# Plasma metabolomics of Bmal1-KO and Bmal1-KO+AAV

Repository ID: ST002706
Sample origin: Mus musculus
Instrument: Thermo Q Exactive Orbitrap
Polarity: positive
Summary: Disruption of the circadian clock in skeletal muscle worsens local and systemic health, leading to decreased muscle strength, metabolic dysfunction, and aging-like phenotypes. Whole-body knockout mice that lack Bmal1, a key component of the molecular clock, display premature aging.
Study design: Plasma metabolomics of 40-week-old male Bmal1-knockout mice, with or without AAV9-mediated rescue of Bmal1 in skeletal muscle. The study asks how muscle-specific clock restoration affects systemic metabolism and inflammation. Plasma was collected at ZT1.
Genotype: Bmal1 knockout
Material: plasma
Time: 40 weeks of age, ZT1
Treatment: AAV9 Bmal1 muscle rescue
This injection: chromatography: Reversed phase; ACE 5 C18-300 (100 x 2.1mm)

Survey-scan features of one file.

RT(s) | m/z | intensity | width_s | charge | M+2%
849 | 557.106 | 1.3e5 | 3 | 3 | -
851 | 510.354 | 8.7e5 | 4 | 1 | 6
852 | 327.077 | 1.4e5 | 3 | 1 | -
852 | 530.357 | 1.2e5 | 5 | 1 | -
852 | 570.351 | 9.4e5 | 3 | 1 | 6
852 | 508.375 | 7.6e5 | 5 | 1 | -
852 | 372.309 | 2.4e5 | 3 | 1 | -
852 | 89.507 | 1.9e5 | 16 | - | -
852 | 293.662 | 1.2e5 | 3 | 2 | -
853 | 512.414 | 6.1e5 | 4 | 1 | 6
855 | 305.246 | 1.4e5 | 3 | 1 | -
856 | 249.184 | 2.3e5 | 3 | 1 | -
856 | 89.507 | 2.1e5 | 3 | - | -
856 | 261.242 | 1.8e5 | 3 | 1 | -
856 | 283.224 | 1.0e5 | 3 | 1 | -
856 | 295.226 | 1.0e5 | 5 | - | -
857 | 89.507 | 2.0e5 | 1 | - | -
857 | 468.388 | 7.5e5 | 4 | 1 | 5
858 | 532.336 | 7.2e5 | 4 | 1 | 6
859 | 89.507 | 2.3e5 | 2 | - | -
859 | 242.283 | 1.0e5 | 6 | - | -
859 | 221.117 | 5.1e5 | 3 | 1 | -
859 | 277.179 | 1.9e5 | 3 | 1 | -
860 | 89.507 | 2.4e5 | 1 | - | -
861 | 213.184 | 4.6e5 | 6 | 1 | -
861 | 81.521 | 1.2e5 | 20 | - | -
861 | 195.174 | 1.5e5 | 6 | 1 | -
861 | 424.362 | 8.8e5 | 4 | 1 | -
861 | 407.335 | 1.0e5 | 4 | 1 | -
863 | 185.117 | 1.1e5 | 31 | - | -
863 | 89.507 | 2.3e5 | 2 | - | -
863 | 259.190 | 1.7e5 | 3 | 1 | -
865 | 536.369 | 2.8e5 | 5 | - | -
865 | 163.075 | 1.1e5 | 5 | - | -
865 | 329.246 | 2.6e5 | 3 | 1 | -
866 | 89.507 | 2.5e5 | 3 | - | -
866 | 380.336 | 7.6e5 | 4 | 1 | 4
866 | 219.174 | 6.7e5 | 4 | 1 | -
866 | 482.323 | 3.2e5 | 3 | 1 | -
866 | 363.309 | 2.7e5 | 4 | 1 | -
866 | 195.122 | 1.8e5 | 11 | - | -
866 | 261.242 | 1.2e5 | 3 | 1 | -
867 | 398.325 | 1.9e5 | 4 | 1 | -
867 | 281.258 | 1.0e5 | 4 | - | -
868 | 89.507 | 2.6e5 | 2 | - | -
868 | 269.246 | 1.8e5 | 3 | 1 | -
870 | 89.507 | 2.9e5 | 2 | - | -
870 | 151.096 | 3.7e5 | 11 | 1 | -
871 | 336.309 | 3.7e5 | 4 | 1 | -
873 | 255.231 | 1.2e5 | 22 | - | -
874 | 556.440 | 1.2e5 | 3 | 1 | -
875 | 156.042 | 1.4e5 | 37 | - | -
875 | 227.200 | 5.3e5 | 5 | 1 | -
876 | 331.262 | 1.8e5 | 3 | 1 | -
877 | 297.241 | 1.4e5 | 3 | 1 | -
877 | 107.070 | 1.3e5 | 5 | - | -
877 | 614.482 | 1.2e5 | 5 | 1 | -
877 | 89.507 | 3.4e5 | 7 | - | -
878 | 504.305 | 1.9e5 | 3 | 1 | -
878 | 512.414 | 1.3e5 | 4 | 1 | -
879 | 353.267 | 6.3e5 | 3 | 1 | 4
879 | 277.179 | 1.8e5 | 3 | 1 | -
879 | 273.184 | 1.1e5 | 3 | 1 | -
880 | 89.507 | 3.4e5 | 3 | - | -
880 | 780.549 | 3.5e5 | 50 | - | -
880 | 570.456 | 2.9e5 | 5 | - | -
880 | 828.549 | 2.0e5 | 41 | 1 | -
880 | 365.134 | 1.8e5 | 7 | - | -
880 | 90.507 | 1.0e5 | 26 | - | -
881 | 562.325 | 1.6e5 | 4 | 1 | 13
881 | 324.288 | 1.3e5 | 3 | 1 | -
881 | 310.161 | 2.8e5 | 4 | 2 | -
881 | 547.355 | 6.2e5 | 4 | 1 | -
882 | 184.073 | 1.5e5 | 5 | - | -
882 | 84.064 | 2.1e5 | 12 | - | -
882 | 781.552 | 1.6e5 | 50 | - | -
882 | 89.507 | 4.0e5 | 2 | - | -
882 | 319.283 | 1.9e5 | 7 | 1 | -
883 | 343.153 | 4.2e5 | 7 | 1 | -
883 | 360.179 | 1.7e5 | 7 | 1 | -
883 | 468.388 | 1.7e5 | 3 | 1 | -
883 | 163.075 | 6.9e5 | 7 | 1 | -
883 | 89.507 | 4.0e5 | 2 | - | -
883 | 330.335 | 3.5e5 | 4 | 1 | -
884 | 508.339 | 2.0e5 | 3 | 1 | -
884 | 448.341 | 2.1e5 | 3 | 1 | -
885 | 526.430 | 6.2e5 | 5 | 1 | 7
885 | 89.507 | 4.2e5 | 4 | - | -
887 | 90.507 | 1.2e5 | 9 | - | -
887 | 811.601 | 9.8e4 | 8 | - | -
887 | 424.363 | 1.7e5 | 3 | 1 | -
887 | 783.570 | 1.4e5 | 18 | - | -
887 | 833.585 | 1.4e5 | 13 | 1 | 19
887 | 855.569 | 9.9e4 | 10 | - | -
888 | 550.385 | 7.2e5 | 4 | 1 | 8
888 | 787.599 | 1.6e5 | 10 | 1 | -
888 | 808.579 | 7.6e5 | 15 | 1 | -
888 | 756.551 | 4.1e5 | 12 | 1 | -
888 | 832.582 | 2.2e5 | 12 | - | -
888 | 766.573 | 1.4e5 | 12 | - | -
888 | 600.401 | 1.2e5 | 3 | 1 | -
888 | 228.194 | 1.0e5 | 33 | - | -
888 | 223.096 | 1.3e5 | 4 | - | -
889 | 813.617 | 1.0e5 | 12 | 1 | -
889 | 140.068 | 8.9e5 | 48 | - | -
889 | 98.014 | 1.2e5 | 38 | - | -
889 | 335.124 | 2.0e5 | 2 | 1 | -
890 | 91.054 | 2.4e5 | 2 | 1 | -
890 | 84.064 | 2.0e5 | 2 | - | -
890 | 165.091 | 1.8e5 | 5 | - | -
890 | 190.049 | 1.2e5 | 4 | - | -
890 | 301.140 | 4.4e5 | 3 | 1 | -
890 | 99.014 | 1.1e5 | 27 | - | -
890 | 465.377 | 1.0e5 | 4 | 1 | -
890 | 424.340 | 6.8e5 | 4 | 1 | 5
890 | 89.507 | 4.3e5 | 3 | - | -
890 | 483.407 | 3.3e5 | 5 | - | -
891 | 275.257 | 2.5e5 | 4 | 1 | -
891 | 90.507 | 1.1e5 | 2 | - | -
891 | 468.343 | 1.6e5 | 4 | 1 | -
891 | 289.647 | 1.4e5 | 2 | - | -
892 | 331.675 | 2.3e5 | 6 | - | -
892 | 524.037 | 1.7e5 | 2 | - | -
892 | 281.661 | 1.9e5 | 5 | 2 | -
892 | 309.163 | 1.9e5 | 5 | - | -
892 | 303.192 | 1.6e5 | 5 | 2 | -
892 | 290.667 | 1.1e5 | 5 | - | -
893 | 380.337 | 1.7e5 | 3 | 1 | -
893 | 543.343 | 1.4e5 | 5 | 2 | -
893 | 320.167 | 1.9e5 | 5 | - | -
893 | 506.364 | 1.5e5 | 2 | - | -
893 | 302.175 | 2.0e5 | 5 | 2 | -
893 | 551.330 | 5.0e5 | 5 | 2 | -
893 | 330.674 | 2.5e5 | 5 | 2 | -
893 | 84.064 | 2.3e5 | 4 | - | -
893 | 90.507 | 9.9e4 | 2 | - | -
893 | 524.687 | 2.1e5 | 2 | - | -
893 | 309.664 | 1.3e5 | 6 | - | -
893 | 813.009 | 1.0e5 | 5 | 2 | -
894 | 239.148 | 1.3e5 | 5 | - | -
894 | 84.064 | 2.4e5 | 1 | - | -
894 | 443.334 | 2.0e5 | 5 | - | -
894 | 524.053 | 1.6e5 | 2 | - | -
894 | 421.349 | 2.0e5 | 5 | - | -
895 | 526.428 | 3.8e5 | 7 | - | -
895 | 89.507 | 4.5e5 | 4 | - | -
896 | 562.325 | 3.6e5 | 11 | 1 | 18
896 | 463.130 | 2.2e5 | 3 | 1 | 35
896 | 480.156 | 1.2e5 | 3 | 1 | 24
897 | 445.118 | 1.7e5 | 3 | - | -
897 | 304.299 | 2.1e5 | 12 | - | -
897 | 336.308 | 1.6e5 | 3 | 1 | -
897 | 311.257 | 2.3e5 | 3 | 1 | -
897 | 319.282 | 1.0e5 | 3 | 1 | -
897 | 329.267 | 7.2e5 | 3 | 1 | -
897 | 237.220 | 1.0e5 | 3 | 1 | -
898 | 552.391 | 4.6e5 | 4 | 1 | -
898 | 90.507 | 1.2e5 | 2 | - | -
898 | 285.289 | 1.1e5 | 2 | - | -
898 | 377.325 | 5.1e5 | 5 | - | -
898 | 89.507 | 5.0e5 | 3 | - | -
898 | 94.045 | 2.5e5 | 56 | - | -
898 | 302.656 | 2.0e5 | 4 | 2 | -
898 | 399.307 | 1.5e5 | 4 | - | -
899 | 854.566 | 2.0e5 | 20 | - | -
899 | 146.980 | 1.3e5 | 119 | - | -
899 | 195.122 | 2.9e5 | 6 | - | -
899 | 99.014 | 1.3e5 | 53 | - | -
900 | 141.958 | 2.1e5 | 40 | - | -
900 | 90.507 | 1.4e5 | 1 | - | -
900 | 105.110 | 1.0e5 | 12 | - | -
900 | 99.512 | 2.8e5 | 107 | - | -
900 | 113.964 | 1.7e5 | 41 | - | -
900 | 100.510 | 1.0e5 | 22 | - | -
900 | 378.328 | 1.3e5 | 5 | - | -
901 | 89.507 | 4.5e5 | 1 | - | -
902 | 403.283 | 2.8e5 | 3 | 1 | -
902 | 855.569 | 1.0e5 | 19 | - | -
903 | 275.257 | 2.3e5 | 3 | 1 | -
903 | 285.289 | 2.2e5 | 3 | 1 | -
903 | 90.507 | 1.5e5 | 2 | - | -
904 | 151.096 | 7.6e5 | 5 | 1 | -
904 | 333.299 | 4.0e5 | 5 | 1 | -
904 | 90.507 | 1.4e5 | 2 | - | -
905 | 299.257 | 1.4e5 | 3 | 1 | -
905 | 156.042 | 1.3e5 | 13 | - | -
907 | 756.552 | 6.1e5 | 44 | - | -
907 | 810.596 | 3.2e5 | 50 | 1 | -
907 | 832.582 | 2.3e5 | 32 | - | -
907 | 144.982 | 2.9e5 | 111 | - | -
907 | 813.617 | 1.3e5 | 42 | 1 | -
908 | 766.574 | 1.5e5 | 33 | - | -
908 | 241.215 | 1.7e5 | 8 | 1 | -
909 | 154.990 | 2.8e5 | 57 | - | -
909 | 379.283 | 3.4e5 | 3 | 1 | -
909 | 812.613 | 2.6e5 | 43 | - | -
909 | 90.507 | 1.5e5 | 10 | - | -
910 | 109.023 | 3.8e5 | 63 | - | -
910 | 403.231 | 2.0e5 | 3 | 1 | -
910 | 111.117 | 6.0e5 | 3 | 1 | -
910 | 97.515 | 1.5e5 | 55 | - | -
910 | 304.247 | 1.4e5 | 3 | 1 | -
910 | 287.221 | 1.4e5 | 3 | - | -
910 | 89.507 | 5.2e5 | 7 | - | -
910 | 129.127 | 1.1e5 | 5 | - | -
911 | 417.335 | 1.6e5 | 4 | 1 | -
911 | 311.255 | 1.6e5 | 5 | - | -
912 | 757.555 | 2.9e5 | 42 | - | -
912 | 289.273 | 1.9e5 | 6 | 1 | -
912 | 299.257 | 1.3e5 | 3 | 1 | -
912 | 107.070 | 2.9e5 | 5 | - | -
913 | 182.985 | 8.9e5 | 55 | - | -
913 | 306.299 | 1.6e5 | 5 | - | -
913 | 576.400 | 2.5e5 | 5 | 1 | -
914 | 377.265 | 1.4e5 | 3 | 1 | -
915 | 245.225 | 8.2e5 | 3 | 1 | -
915 | 205.105 | 6.0e5 | 3 | 2 | -
915 | 226.618 | 2.2e5 | 4 | 2 | -
915 | 281.246 | 2.0e5 | 3 | 1 | -
915 | 206.105 | 1.5e5 | 3 | 2 | -
915 | 217.632 | 1.4e5 | 4 | 2 | -
915 | 409.202 | 1.3e5 | 3 | 1 | 24
915 | 121.101 | 1.2e5 | 38 | - | -
915 | 123.117 | 1.1e5 | 28 | - | -
915 | 225.618 | 9.7e5 | 4 | 2 | -
915 | 382.242 | 3.8e5 | 3 | 2 | -
915 | 247.131 | 1.8e5 | 3 | 2 | -
915 | 109.101 | 1.3e5 | 76 | - | -
915 | 246.633 | 1.0e5 | 3 | - | -
916 | 246.131 | 3.0e5 | 3 | - | -
916 | 540.445 | 1.5e5 | 6 | 1 | -
916 | 543.127 | 9.9e4 | 3 | 1 | -
916 | 300.289 | 2.0e5 | 3 | 1 | -
917 | 89.507 | 4.5e5 | 2 | - | -
917 | 510.390 | 3.0e5 | 7 | 1 | -
917 | 748.525 | 1.1e5 | 23 | - | -
918 | 280.263 | 3.2e5 | 3 | 1 | -
918 | 345.335 | 2.4e5 | 7 | - | -
918 | 405.298 | 1.7e5 | 3 | 1 | -
919 | 703.573 | 9.7e5 | 49 | 1 | -
921 | 110.522 | 5.1e5 | 63 | - | -
921 | 89.507 | 4.8e5 | 3 | - | -
921 | 496.419 | 3.1e5 | 7 | 1 | -
921 | 705.580 | 1.2e5 | 30 | - | -
924 | 377.265 | 1.2e5 | 4 | - | -
925 | 263.236 | 7.5e5 | 3 | 1 | -
925 | 337.272 | 5.0e5 | 3 | 1 | -
925 | 225.618 | 2.9e5 | 2 | 2 | -
925 | 205.105 | 2.0e5 | 3 | 2 | -
925 | 84.064 | 1.8e5 | 11 | - | -
925 | 245.226 | 1.5e5 | 3 | 1 | -
925 | 452.393 | 6.1e5 | 6 | 1 | 5
925 | 326.304 | 1.4e5 | 5 | - | -
927 | 303.231 | 4.1e5 | 3 | 1 | -
927 | 650.437 | 1.1e5 | 9 | - | -
928 | 89.507 | 4.7e5 | 7 | - | -
928 | 84.064 | 1.7e5 | 1 | - | -
928 | 443.372 | 1.1e5 | 3 | - | -
928 | 90.507 | 1.7e5 | 25 | - | -
930 | 352.320 | 2.5e5 | 4 | 1 | -
930 | 228.232 | 1.2e5 | 4 | 1 | -
930 | 226.158 | 1.0e5 | 3 | - | -
931 | 408.367 | 7.8e5 | 7 | 1 | 5
932 | 391.340 | 2.1e5 | 7 | 1 | -
932 | 89.507 | 4.4e5 | 3 | - | -
932 | 560.367 | 2.1e5 | 7 | 1 | -
933 | 84.064 | 1.4e5 | 2 | - | -
934 | 381.298 | 1.4e5 | 3 | 1 | -
934 | 828.549 | 2.3e5 | 10 | 1 | -
934 | 778.532 | 1.2e5 | 12 | - | -
935 | 333.150 | 2.7e5 | 3 | 1 | 38
936 | 251.046 | 2.1e5 | 3 | 1 | -
936 | 255.231 | 1.2e5 | 20 | - | -
937 | 701.557 | 2.0e5 | 38 | - | -
937 | 369.302 | 9.9e4 | 6 | - | -
937 | 364.341 | 6.7e5 | 7 | 1 | 4
937 | 151.096 | 4.7e5 | 7 | - | -
938 | 402.320 | 1.0e5 | 3 | 1 | -
938 | 347.314 | 1.9e5 | 7 | 1 | -
940 | 371.314 | 8.4e5 | 9 | 1 | -
940 | 391.340 | 1.4e5 | 4 | 1 | -
941 | 89.507 | 3.9e5 | 5 | - | -
941 | 393.296 | 1.9e5 | 9 | 1 | -
941 | 388.341 | 1.7e5 | 10 | 1 | -
941 | 90.507 | 1.6e5 | 2 | - | -
942 | 342.277 | 1.5e5 | 33 | - | -
942 | 90.507 | 1.7e5 | 2 | - | -
942 | 303.231 | 1.1e5 | 4 | - | -
944 | 400.341 | 8.3e5 | 5 | 1 | 4
946 | 107.070 | 2.1e5 | 8 | - | -
947 | 371.100 | 1.6e5 | 3 | 1 | 20
947 | 89.507 | 3.3e5 | 1 | - | -
947 | 554.174 | 2.9e5 | 3 | 1 | 36
948 | 90.507 | 1.5e5 | 3 | - | -
948 | 89.507 | 3.2e5 | 1 | - | -
949 | 343.786 | 1.9e5 | 40 | - | -
950 | 90.507 | 1.4e5 | 3 | - | -
951 | 383.165 | 2.4e5 | 3 | 1 | 40
951 | 311.236 | 1.6e5 | 3 | 1 | -
951 | 373.210 | 2.2e5 | 3 | 1 | -
952 | 235.205 | 1.1e5 | 6 | 1 | -
952 | 347.314 | 1.2e5 | 4 | - | -
954 | 270.278 | 1.6e5 | 4 | 1 | -
954 | 90.507 | 1.5e5 | 5 | - | -
955 | 89.507 | 3.0e5 | 7 | - | -
955 | 343.284 | 4.4e5 | 41 | 1 | -
955 | 426.356 | 7.6e5 | 5 | 1 | 5
956 | 331.283 | 7.3e5 | 3 | 1 | 2
956 | 313.272 | 4.0e5 | 3 | 1 | -
957 | 305.246 | 1.6e5 | 3 | 1 | -
960 | 89.507 | 2.7e5 | 19 | - | -
960 | 90.507 | 1.5e5 | 10 | - | -
962 | 200.164 | 1.9e5 | 4 | 1 | -
963 | 255.231 | 2.4e5 | 4 | 1 | -
963 | 350.177 | 1.3e5 | 3 | 1 | -
964 | 247.139 | 1.6e5 | 4 | - | -
965 | 226.626 | 2.1e5 | 4 | 2 | -
965 | 227.626 | 1.2e5 | 4 | 2 | -
965 | 265.252 | 7.8e5 | 4 | 1 | -
965 | 283.262 | 1.4e5 | 4 | 1 | -
965 | 248.139 | 1.2e5 | 4 | 2 | -
965 | 359.165 | 1.9e5 | 4 | 1 | 51
965 | 313.320 | 1.6e5 | 3 | 1 | -
965 | 256.263 | 6.1e5 | 4 | 1 | -
965 | 287.236 | 1.9e5 | 3 | 1 | -
966 | 349.210 | 2.0e5 | 4 | 1 | -
968 | 332.278 | 4.3e5 | 4 | 1 | -
968 | 337.234 | 2.2e5 | 5 | - | -
968 | 259.190 | 1.0e5 | 4 | - | -
969 | 90.507 | 1.4e5 | 3 | - | -
969 | 354.335 | 2.4e5 | 4 | 1 | -
971 | 90.507 | 1.5e5 | 1 | - | -
972 | 331.283 | 2.0e5 | 4 | - | -
973 | 462.360 | 2.0e5 | 28 | - | -
973 | 445.333 | 1.0e5 | 27 | - | -
974 | 331.262 | 3.4e5 | 3 | 1 | -
975 | 89.507 | 2.3e5 | 29 | - | -
975 | 90.507 | 1.5e5 | 5 | - | -
977 | 90.507 | 1.4e5 | 4 | - | -
978 | 578.416 | 3.8e5 | 8 | 1 | 8
978 | 442.406 | 3.4e5 | 121 | 1 | -
978 | 383.314 | 1.0e5 | 4 | 1 | -
979 | 104.107 | 5.8e5 | 11 | 1 | -
980 | 357.299 | 7.9e5 | 3 | 1 | 3
980 | 339.288 | 2.5e5 | 4 | 1 | -
980 | 263.236 | 7.1e5 | 4 | 1 | -
980 | 337.166 | 4.2e5 | 5 | 1 | 37
980 | 600.398 | 2.7e5 | 3 | 1 | 9
980 | 335.165 | 2.4e5 | 5 | 1 | -
980 | 376.192 | 2.0e5 | 4 | - | -
980 | 829.552 | 1.9e5 | 5 | - | -
980 | 778.533 | 1.7e5 | 4 | 1 | -
980 | 546.351 | 1.6e5 | 3 | 1 | -
980 | 802.533 | 1.4e5 | 4 | 1 | -
980 | 325.210 | 1.2e5 | 4 | 1 | -
980 | 745.555 | 1.1e5 | 44 | - | -
980 | 467.315 | 9.9e4 | 15 | 1 | -
980 | 183.137 | 9.9e4 | 12 | - | -
980 | 725.555 | 2.6e5 | 4 | - | -
981 | 828.548 | 3.7e5 | 5 | - | -
981 | 852.549 | 1.5e5 | 6 | - | -
981 | 834.595 | 1.3e5 | 6 | 1 | -
981 | 726.558 | 1.2e5 | 4 | 1 | -
981 | 744.551 | 2.3e5 | 44 | - | -
982 | 90.507 | 1.4e5 | 2 | - | -
982 | 90.977 | 1.3e5 | 7 | - | -
983 | 282.278 | 3.1e5 | 7 | 1 | -
983 | 90.507 | 1.6e5 | 5 | - | -
985 | 98.014 | 1.5e5 | 119 | - | -
988 | 90.507 | 1.5e5 | 2 | - | -
989 | 90.507 | 1.6e5 | 2 | - | -
994 | 90.507 | 1.5e5 | 3 | - | -
995 | 331.262 | 4.3e5 | 3 | 1 | 3
997 | 357.278 | 1.4e5 | 3 | 1 | -
997 | 109.522 | 4.6e5 | 126 | - | -
997 | 830.566 | 3.4e5 | 34 | - | -
997 | 113.017 | 1.6e5 | 126 | - | -
998 | 90.507 | 1.8e5 | 4 | - | -
1000 | 307.262 | 1.4e5 | 3 | 1 | -
1001 | 90.507 | 1.7e5 | 5 | - | -
1001 | 391.283 | 6.9e5 | 9 | 1 | -
1001 | 332.330 | 1.1e5 | 13 | 1 | -
1002 | 831.570 | 1.9e5 | 31 | - | -
1002 | 413.265 | 1.3e5 | 7 | 1 | -
1006 | 628.193 | 3.0e5 | 3 | 1 | 40
1006 | 90.507 | 1.7e5 | 4 | - | -
1009 | 171.149 | 1.5e5 | 38 | - | -
1009 | 193.158 | 1.0e5 | 3 | 1 | -
1009 | 229.198 | 4.7e5 | 3 | 1 | -
1009 | 367.332 | 1.3e5 | 38 | - | -
1009 | 90.507 | 1.7e5 | 1 | - | -
1009 | 250.177 | 1.0e5 | 3 | - | -
1009 | 208.169 | 4.4e5 | 3 | - | -
1009 | 209.153 | 3.5e5 | 3 | 1 | -
1009 | 198.185 | 3.0e5 | 3 | 1 | -
1009 | 191.142 | 1.7e5 | 3 | - | -
1010 | 244.190 | 6.4e5 | 3 | 1 | -
1010 | 211.168 | 1.7e5 | 4 | 1 | -
1010 | 173.132 | 1.3e5 | 3 | - | -
1010 | 341.349 | 1.1e5 | 5 | - | -
